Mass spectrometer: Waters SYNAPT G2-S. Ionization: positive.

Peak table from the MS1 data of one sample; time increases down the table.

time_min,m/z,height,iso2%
12.95,402.358,5.3e2,-
12.95,808.742,4.8e2,-
12.95,645.460,4.6e2,-
12.95,551.497,4.2e2,-
12.95,1052.820,4.2e2,-
12.95,694.548,4.0e2,-
12.95,761.595,3.8e2,-
12.95,395.168,3.7e2,-
12.95,312.361,3.4e2,-
12.95,921.733,3.2e2,-
12.95,917.693,3.2e2,-
12.95,874.777,2.9e2,-
12.95,313.185,2.9e2,-
12.95,780.706,2.9e2,-
12.97,953.730,1.5e3,-
12.97,815.580,6.9e2,-
12.97,695.591,4.2e2,-
12.97,594.369,4.1e2,-
12.97,895.713,4.0e2,-
12.97,820.624,3.9e2,-
12.97,482.458,3.8e2,-
12.97,677.469,3.4e2,-
12.97,820.596,2.9e2,-
12.98,383.315,3.1e3,-
12.98,1091.808,2.0e3,35
12.98,952.731,1.3e3,-
12.98,926.712,1.1e3,-
12.98,733.545,4.4e2,-
12.98,712.609,4.2e2,-
12.98,522.595,4.0e2,-
12.98,445.258,3.9e2,-
12.98,820.654,3.6e2,-
12.98,914.672,3.4e2,-
12.98,997.742,3.0e2,-
12.98,151.097,2.9e2,-
13.00,1075.835,3.1e3,20
13.00,686.555,7.7e2,-
13.00,830.544,6.7e2,-
13.00,445.265,6.0e2,-
13.00,970.737,5.5e2,-
